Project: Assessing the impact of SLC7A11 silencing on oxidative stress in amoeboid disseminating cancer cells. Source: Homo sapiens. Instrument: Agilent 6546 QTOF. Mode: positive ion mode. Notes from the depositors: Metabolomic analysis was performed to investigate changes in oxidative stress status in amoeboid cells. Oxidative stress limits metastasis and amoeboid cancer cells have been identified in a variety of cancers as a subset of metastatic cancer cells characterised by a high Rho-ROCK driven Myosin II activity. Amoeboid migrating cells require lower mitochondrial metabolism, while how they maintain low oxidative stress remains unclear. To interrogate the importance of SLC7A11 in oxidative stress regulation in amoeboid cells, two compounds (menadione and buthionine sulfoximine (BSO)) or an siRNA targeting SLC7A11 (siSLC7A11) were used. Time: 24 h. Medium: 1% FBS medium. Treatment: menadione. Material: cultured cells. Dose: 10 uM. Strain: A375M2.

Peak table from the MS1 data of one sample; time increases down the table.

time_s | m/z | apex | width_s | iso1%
528 | 243.046 | 5.7e3 | 13 | -
529 | 844.766 | 1.2e4 | 12 | -
530 | 428.150 | 2.6e4 | 7 | 22
530 | 252.863 | 1.1e4 | 20 | -
530 | 1038.510 | 7.2e3 | 6 | -
530 | 1038.523 | 6.9e3 | 11 | -
530 | 1038.718 | 6.6e3 | 6 | -
530 | 234.109 | 5.7e3 | 6 | -
531 | 247.072 | 8.4e3 | 6 | -
531 | 305.077 | 8.4e3 | 5 | -
531 | 1037.914 | 5.7e3 | 9 | 46
532 | 357.070 | 3.2e4 | 11 | 19
532 | 643.375 | 1.9e4 | 6 | 46
532 | 865.266 | 1.4e4 | 10 | 96
532 | 1038.122 | 1.2e4 | 6 | 23
532 | 176.090 | 1.1e4 | 6 | -
532 | 261.142 | 9.9e3 | 8 | -
532 | 865.102 | 9.8e3 | 8 | 174
532 | 1038.327 | 7.7e3 | 10 | -
532 | 741.659 | 7.6e3 | 7 | -
532 | 1038.317 | 7.5e3 | 8 | -
532 | 159.064 | 6.9e3 | 5 | -
532 | 319.133 | 6.4e3 | 7 | -
532 | 1037.926 | 6.1e3 | 9 | 43
532 | 132.100 | 5.9e3 | 6 | -
532 | 864.939 | 5.9e3 | 8 | 208
532 | 397.216 | 5.8e3 | 6 | -
532 | 259.072 | 5.7e3 | 14 | -
533 | 216.121 | 3.3e4 | 5 | 12
533 | 741.947 | 1.2e4 | 7 | -
533 | 742.090 | 1.0e4 | 7 | -
533 | 741.803 | 1.0e4 | 8 | -
533 | 926.550 | 7.1e3 | 6 | 44
533 | 213.121 | 6.4e3 | 5 | -
533 | 335.087 | 6.3e3 | 10 | -
533 | 742.236 | 5.9e3 | 9 | -
533 | 115.038 | 5.7e3 | 5 | -
534 | 196.915 | 8.3e3 | 8 | -
535 | 143.080 | 3.5e4 | 6 | -
535 | 281.078 | 3.0e4 | 6 | 13
535 | 438.151 | 2.0e4 | 6 | 22
535 | 124.074 | 1.8e4 | 7 | -
535 | 523.203 | 1.5e4 | 5 | -
535 | 144.100 | 1.5e4 | 7 | -
535 | 495.147 | 1.3e4 | 14 | 23
535 | 633.002 | 1.1e4 | 6 | -
535 | 494.989 | 1.1e4 | 7 | -
535 | 402.209 | 9.6e3 | 6 | -
535 | 441.064 | 8.6e3 | 5 | -
535 | 551.201 | 8.5e3 | 4 | -
535 | 311.106 | 8.3e3 | 6 | -
535 | 169.096 | 8.2e3 | 7 | -
535 | 501.004 | 8.0e3 | 7 | -
535 | 422.173 | 7.4e3 | 6 | -
535 | 507.226 | 7.3e3 | 4 | -
535 | 328.148 | 6.2e3 | 5 | -
535 | 463.046 | 6.1e3 | 5 | -
535 | 349.065 | 6.1e3 | 7 | -
536 | 215.137 | 3.7e4 | 5 | 18
536 | 479.021 | 1.8e4 | 7 | 19
536 | 141.064 | 1.6e4 | 6 | -
536 | 128.069 | 1.3e4 | 8 | -
536 | 179.116 | 1.1e4 | 5 | -
536 | 101.070 | 8.4e3 | 6 | -
536 | 912.572 | 8.1e3 | 8 | 53
536 | 155.080 | 8.0e3 | 7 | -
536 | 654.983 | 7.7e3 | 7 | -
536 | 100.075 | 7.6e3 | 9 | -
536 | 699.165 | 7.3e3 | 4 | -
536 | 110.059 | 6.8e3 | 8 | -
536 | 721.144 | 6.2e3 | 4 | -
536 | 670.950 | 6.0e3 | 5 | -
537 | 850.535 | 1.3e4 | 5 | 52
537 | 521.303 | 1.0e4 | 7 | 35
537 | 231.118 | 7.8e3 | 7 | -
537 | 213.067 | 7.5e3 | 14 | -
537 | 865.445 | 6.7e3 | 6 | -
537 | 599.347 | 6.7e3 | 6 | -
538 | 629.396 | 1.3e4 | 5 | 39
538 | 474.169 | 1.2e4 | 16 | -
538 | 456.789 | 7.5e3 | 8 | 75
538 | 308.191 | 7.4e3 | 4 | -
538 | 598.376 | 7.3e3 | 16 | 70
538 | 685.384 | 6.4e3 | 4 | -
539 | 171.111 | 2.6e4 | 5 | -
539 | 198.939 | 1.5e4 | 21 | -
539 | 435.219 | 6.7e3 | 6 | -
539 | 185.090 | 6.4e3 | 5 | -
540 | 102.925 | 2.9e4 | 13 | -
540 | 441.784 | 2.8e4 | 6 | 25
540 | 218.938 | 8.6e3 | 21 | -
541 | 214.926 | 1.4e4 | 13 | -
542 | 116.940 | 2.5e4 | 20 | -
542 | 180.928 | 1.7e4 | 19 | -
542 | 136.060 | 7.8e3 | 19 | -
542 | 136.930 | 7.4e3 | 18 | -
542 | 118.927 | 6.3e3 | 19 | -
542 | 304.885 | 6.0e3 | 11 | -
542 | 236.885 | 5.7e3 | 19 | -
543 | 298.868 | 1.4e4 | 19 | -
543 | 218.888 | 9.3e3 | 17 | -
543 | 126.935 | 7.7e3 | 17 | -
543 | 246.932 | 7.3e3 | 20 | -
543 | 239.965 | 7.0e3 | 21 | -
543 | 223.140 | 6.5e3 | 9 | -
544 | 600.342 | 1.1e4 | 5 | 34
544 | 453.315 | 9.5e3 | 5 | -
544 | 140.949 | 8.3e3 | 21 | -
544 | 289.685 | 7.9e3 | 5 | -
544 | 379.231 | 7.8e3 | 7 | -
544 | 109.942 | 7.8e3 | 17 | -
545 | 236.898 | 3.4e4 | 14 | -
545 | 1166.739 | 2.5e4 | 12 | 36
545 | 210.072 | 2.2e4 | 6 | 12
545 | 724.960 | 1.9e4 | 8 | 81
545 | 254.184 | 9.0e3 | 6 | -
545 | 183.111 | 7.4e3 | 6 | -
545 | 282.890 | 7.0e3 | 15 | -
545 | 450.807 | 6.9e3 | 12 | -
545 | 174.876 | 5.9e3 | 11 | -
546 | 1448.912 | 1.7e4 | 7 | 65
546 | 360.234 | 1.3e4 | 5 | -
546 | 117.930 | 1.0e4 | 14 | -
546 | 389.251 | 9.8e3 | 9 | 86
546 | 258.880 | 8.2e3 | 14 | -
546 | 483.643 | 7.4e3 | 8 | 96
546 | 245.148 | 7.4e3 | 5 | -
546 | 407.172 | 7.3e3 | 7 | -
546 | 585.370 | 5.9e3 | 12 | -
546 | 143.093 | 5.7e3 | 6 | -
547 | 561.359 | 1.6e4 | 7 | 58
547 | 202.105 | 1.1e4 | 15 | -
547 | 169.096 | 1.1e4 | 5 | -
547 | 123.116 | 1.1e4 | 11 | -
547 | 374.576 | 9.9e3 | 5 | 112
547 | 422.273 | 6.6e3 | 4 | -
547 | 227.173 | 6.6e3 | 5 | -
548 | 441.785 | 3.1e4 | 6 | 59
548 | 612.343 | 1.4e4 | 6 | 36
548 | 124.074 | 8.2e3 | 6 | -
549 | 1121.710 | 2.3e4 | 6 | 68
549 | 279.117 | 8.4e3 | 5 | -
550 | 339.083 | 2.7e4 | 8 | 20
550 | 468.278 | 2.3e4 | 5 | 32
550 | 363.160 | 1.3e4 | 6 | -
550 | 323.106 | 1.0e4 | 7 | -
550 | 193.093 | 1.0e4 | 5 | -
550 | 295.094 | 6.3e3 | 6 | -
551 | 128.001 | 2.1e4 | 15 | -
551 | 521.304 | 1.2e4 | 5 | -
551 | 702.947 | 5.7e3 | 9 | 108
552 | 183.014 | 8.1e3 | 16 | -
552 | 150.074 | 7.9e3 | 13 | -
552 | 629.396 | 5.9e3 | 5 | -
552 | 708.052 | 5.8e3 | 6 | -
553 | 472.153 | 3.4e4 | 6 | -
553 | 521.035 | 2.9e4 | 6 | 27
553 | 419.771 | 2.6e4 | 5 | 46
553 | 134.059 | 2.5e4 | 6 | -
553 | 119.048 | 2.1e4 | 6 | -
553 | 664.092 | 1.8e4 | 6 | 29
553 | 147.043 | 1.5e4 | 6 | -
553 | 686.070 | 1.4e4 | 7 | 32
553 | 120.080 | 1.4e4 | 10 | -
553 | 120.043 | 1.3e4 | 6 | -
553 | 631.187 | 1.2e4 | 6 | 41
553 | 505.058 | 9.5e3 | 7 | -
553 | 543.016 | 9.5e3 | 7 | -
553 | 105.043 | 9.4e3 | 6 | -
553 | 312.092 | 8.6e3 | 12 | -
553 | 696.996 | 7.8e3 | 7 | -
553 | 653.166 | 7.8e3 | 5 | -
553 | 845.097 | 7.0e3 | 6 | -
553 | 279.131 | 6.8e3 | 6 | -
553 | 527.045 | 6.8e3 | 6 | -
553 | 146.059 | 6.3e3 | 7 | -
553 | 162.090 | 6.1e3 | 4 | -
553 | 827.154 | 5.7e3 | 4 | -
553 | 121.063 | 5.6e3 | 5 | -
554 | 516.129 | 1.8e4 | 6 | 35
554 | 844.230 | 1.1e4 | 5 | -
554 | 718.977 | 9.5e3 | 7 | 66
554 | 612.188 | 8.4e3 | 9 | 36
554 | 192.031 | 8.2e3 | 13 | -
554 | 494.141 | 6.9e3 | 7 | -
554 | 878.001 | 6.4e3 | 7 | -
554 | 504.102 | 5.8e3 | 5 | -
555 | 681.167 | 3.4e4 | 7 | 30
555 | 311.155 | 2.5e4 | 5 | -
555 | 127.065 | 1.9e4 | 12 | -
555 | 846.206 | 1.9e4 | 6 | 45
555 | 238.092 | 1.6e4 | 12 | -
555 | 469.128 | 1.5e4 | 11 | 29
555 | 472.165 | 1.2e4 | 7 | -
555 | 356.142 | 1.1e4 | 7 | -
555 | 282.081 | 1.0e4 | 13 | -
555 | 378.124 | 9.7e3 | 6 | -
555 | 1009.268 | 7.4e3 | 4 | 54
555 | 342.997 | 7.2e3 | 14 | -
555 | 1265.752 | 5.7e3 | 5 | 70
556 | 253.061 | 3.2e4 | 12 | -
556 | 100.010 | 2.9e4 | 14 | -
556 | 144.038 | 2.9e4 | 13 | -
556 | 265.101 | 2.0e4 | 13 | 30
556 | 434.842 | 1.3e4 | 29 | -
556 | 1011.245 | 1.3e4 | 5 | 40
556 | 167.058 | 8.7e3 | 12 | -
556 | 281.090 | 6.2e3 | 8 | -
557 | 120.988 | 3.2e4 | 12 | 13
557 | 204.002 | 2.6e4 | 11 | -
557 | 412.859 | 2.5e4 | 63 | -
557 | 363.978 | 1.9e4 | 14 | 24
557 | 577.898 | 1.7e4 | 11 | -
557 | 714.939 | 1.4e4 | 11 | 18
557 | 369.040 | 1.2e4 | 7 | -
557 | 571.882 | 1.1e4 | 14 | -
557 | 534.080 | 9.2e3 | 7 | -
557 | 343.995 | 8.9e3 | 7 | -
557 | 341.040 | 8.4e3 | 11 | -
557 | 926.587 | 7.6e3 | 9 | 63
557 | 409.179 | 7.1e3 | 6 | -
557 | 610.804 | 6.6e3 | 13 | -
557 | 699.118 | 6.0e3 | 5 | -
557 | 1013.220 | 5.8e3 | 4 | -
557 | 381.940 | 5.7e3 | 14 | -
558 | 501.030 | 3.4e4 | 11 | -
558 | 341.996 | 2.9e4 | 13 | -
558 | 848.183 | 2.5e4 | 5 | 45
558 | 490.095 | 2.4e4 | 13 | 43
558 | 242.915 | 1.9e4 | 17 | -
558 | 202.923 | 1.7e4 | 20 | -
558 | 555.915 | 1.5e4 | 13 | -
558 | 363.989 | 1.3e4 | 14 | -
558 | 396.894 | 1.1e4 | 16 | -
558 | 736.918 | 1.1e4 | 9 | 26
558 | 418.876 | 9.9e3 | 16 | -
558 | 533.936 | 8.2e3 | 14 | -
558 | 572.992 | 8.0e3 | 9 | -
558 | 456.824 | 8.0e3 | 29 | -
558 | 593.861 | 7.9e3 | 11 | -
558 | 560.956 | 6.4e3 | 14 | -
558 | 440.859 | 6.2e3 | 17 | -
558 | 668.045 | 6.1e3 | 11 | -
559 | 538.977 | 3.3e4 | 13 | 18
559 | 395.920 | 3.0e4 | 17 | 11
559 | 523.004 | 2.6e4 | 13 | 31
559 | 329.061 | 2.3e4 | 12 | -
559 | 682.034 | 2.0e4 | 12 | 28
559 | 544.992 | 1.8e4 | 15 | 21
559 | 343.985 | 1.7e4 | 15 | -
559 | 331.084 | 1.6e4 | 13 | -
559 | 100.027 | 1.5e4 | 15 | -
559 | 452.147 | 1.5e4 | 11 | 32
559 | 566.975 | 1.5e4 | 14 | -
559 | 365.967 | 1.5e4 | 12 | -
559 | 677.127 | 1.4e4 | 8 | 34
559 | 599.880 | 1.1e4 | 10 | -
559 | 661.149 | 1.1e4 | 9 | 39
559 | 704.009 | 7.9e3 | 14 | 29
559 | 621.863 | 7.7e3 | 14 | -
559 | 474.116 | 7.4e3 | 11 | -
559 | 732.011 | 7.0e3 | 15 | -
559 | 758.900 | 6.6e3 | 8 | -
559 | 303.059 | 6.5e3 | 13 | -
559 | 655.134 | 6.5e3 | 9 | 39
559 | 142.014 | 6.4e3 | 15 | -
559 | 253.539 | 6.4e3 | 8 | -
559 | 752.884 | 6.4e3 | 8 | -
559 | 842.165 | 6.1e3 | 10 | -
559 | 254.064 | 6.0e3 | 11 | -
559 | 786.899 | 5.7e3 | 8 | -
560 | 506.071 | 2.7e4 | 13 | 27
560 | 512.088 | 2.5e4 | 13 | 27
560 | 385.970 | 2.1e4 | 14 | -
560 | 401.937 | 2.0e4 | 15 | -
560 | 496.111 | 2.0e4 | 7 | 36
560 | 102.090 | 1.8e4 | 7 | -
560 | 182.019 | 1.7e4 | 15 | -
560 | 407.953 | 1.4e4 | 15 | -
560 | 124.059 | 1.0e4 | 16 | -
560 | 112.977 | 1.0e4 | 15 | -
560 | 287.083 | 8.5e3 | 16 | 30
560 | 671.109 | 6.5e3 | 8 | -
560 | 725.997 | 6.4e3 | 9 | -
560 | 124.042 | 6.1e3 | 17 | -
561 | 168.050 | 1.4e4 | 17 | -
561 | 637.184 | 1.3e4 | 10 | 36
561 | 143.995 | 9.8e3 | 17 | -
561 | 112.006 | 8.5e3 | 17 | -
561 | 348.113 | 7.2e3 | 7 | -
562 | 114.090 | 1.8e4 | 8 | -
562 | 275.144 | 6.4e3 | 5 | -
563 | 406.168 | 1.3e4 | 6 | -
563 | 399.124 | 7.8e3 | 5 | -
563 | 441.328 | 5.6e3 | 4 | -
564 | 102.925 | 1.9e4 | 7 | -
564 | 116.940 | 1.7e4 | 7 | -
564 | 278.183 | 1.3e4 | 5 | 35
564 | 198.939 | 1.2e4 | 10 | -
564 | 377.142 | 1.2e4 | 5 | -
564 | 298.868 | 1.0e4 | 5 | -
564 | 180.928 | 9.2e3 | 8 | -
564 | 117.930 | 8.5e3 | 5 | -
564 | 196.915 | 8.1e3 | 6 | -
564 | 126.935 | 7.9e3 | 3 | -
564 | 239.964 | 6.8e3 | 6 | -
564 | 218.938 | 6.8e3 | 9 | -
564 | 109.942 | 5.9e3 | 7 | -
565 | 615.203 | 2.6e4 | 9 | 27
565 | 491.792 | 1.7e4 | 6 | 56
565 | 1026.602 | 1.3e4 | 6 | 59
565 | 187.095 | 1.0e4 | 6 | -
565 | 530.340 | 9.3e3 | 5 | -
565 | 171.124 | 9.2e3 | 4 | -
565 | 339.199 | 8.9e3 | 4 | -
566 | 521.035 | 1.7e4 | 5 | -
566 | 351.089 | 1.7e4 | 6 | -
566 | 407.185 | 1.4e4 | 6 | -
566 | 202.105 | 1.1e4 | 7 | -
566 | 513.805 | 7.4e3 | 5 | -
566 | 729.410 | 6.9e3 | 11 | 34
566 | 954.067 | 6.2e3 | 6 | -
566 | 543.011 | 6.0e3 | 4 | -
567 | 311.155 | 3.6e4 | 5 | -
567 | 372.119 | 3.3e4 | 5 | 22
567 | 119.048 | 2.9e4 | 6 | 14
567 | 120.043 | 2.9e4 | 5 | 11
567 | 635.226 | 2.4e4 | 5 | 39
567 | 251.100 | 1.7e4 | 5 | -
567 | 147.043 | 1.7e4 | 6 | -
567 | 345.076 | 1.4e4 | 6 | -
567 | 105.044 | 1.1e4 | 6 | -
567 | 249.155 | 1.1e4 | 8 | -
567 | 106.064 | 1.1e4 | 6 | -
567 | 108.055 | 1.1e4 | 6 | -
567 | 165.062 | 1.0e4 | 6 | -
567 | 146.059 | 9.9e3 | 6 | -
567 | 590.207 | 9.1e3 | 24 | 39
567 | 279.131 | 8.9e3 | 7 | -
567 | 162.090 | 7.8e3 | 5 | -
567 | 118.064 | 7.3e3 | 5 | -
567 | 121.063 | 7.1e3 | 5 | -
567 | 932.086 | 6.1e3 | 21 | -
567 | 103.053 | 5.9e3 | 6 | -
568 | 948.053 | 1.7e4 | 18 | -
568 | 756.116 | 1.6e4 | 20 | 55
568 | 902.248 | 1.4e4 | 5 | 49
568 | 696.532 | 1.4e4 | 5 | 42
568 | 545.228 | 9.5e3 | 5 | -
568 | 810.032 | 9.4e3 | 9 | 41
568 | 322.134 | 5.9e3 | 5 | -
569 | 1351.228 | 7.6e3 | 8 | 61
569 | 1335.277 | 6.6e3 | 15 | 62
570 | 198.139 | 3.7e4 | 6 | -
570 | 155.116 | 2.7e4 | 5 | -
570 | 287.095 | 1.1e4 | 6 | -
570 | 558.461 | 1.1e4 | 12 | 44
570 | 500.266 | 1.1e4 | 6 | -
570 | 124.074 | 1.1e4 | 7 | -
570 | 774.091 | 9.8e3 | 18 | 24
570 | 1367.210 | 7.1e3 | 16 | -
570 | 432.277 | 7.1e3 | 5 | -
570 | 1160.317 | 6.9e3 | 16 | -
570 | 949.314 | 6.4e3 | 5 | -
570 | 179.116 | 6.1e3 | 4 | -
570 | 559.127 | 5.7e3 | 5 | -
571 | 169.132 | 2.1e4 | 6 | -
571 | 143.080 | 2.0e4 | 7 | -
571 | 215.137 | 1.2e4 | 8 | -
571 | 141.064 | 1.1e4 | 5 | -
571 | 155.080 | 9.8e3 | 9 | -
571 | 748.358 | 9.5e3 | 9 | 41
571 | 504.202 | 8.6e3 | 6 | -
571 | 643.410 | 8.4e3 | 8 | 37
571 | 113.070 | 6.5e3 | 6 | -
571 | 101.070 | 5.9e3 | 6 | -
572 | 298.137 | 1.3e4 | 6 | -
572 | 110.059 | 1.3e4 | 11 | -
572 | 781.975 | 1.1e4 | 14 | 93
572 | 567.359 | 9.9e3 | 5 | -
572 | 521.651 | 8.8e3 | 6 | -
572 | 139.085 | 8.6e3 | 6 | -
572 | 256.098 | 7.8e3 | 12 | -
572 | 1351.244 | 6.9e3 | 18 | 67
573 | 558.162 | 3.6e4 | 10 | -
573 | 227.100 | 2.4e4 | 6 | -
573 | 438.267 | 2.3e4 | 6 | 29
573 | 246.167 | 1.9e4 | 5 | -
573 | 202.051 | 1.5e4 | 7 | -
573 | 247.108 | 1.3e4 | 4 | -
573 | 199.106 | 9.3e3 | 7 | -
573 | 337.025 | 7.9e3 | 5 | -
574 | 289.173 | 3.0e4 | 10 | 19
574 | 128.069 | 2.9e4 | 13 | -
574 | 169.095 | 2.2e4 | 7 | -
574 | 655.392 | 1.1e4 | 13 | 90
574 | 239.083 | 1.0e4 | 14 | -
574 | 1116.426 | 1.0e4 | 8 | -
574 | 340.257 | 9.1e3 | 7 | -
574 | 1694.504 | 8.1e3 | 10 | 82
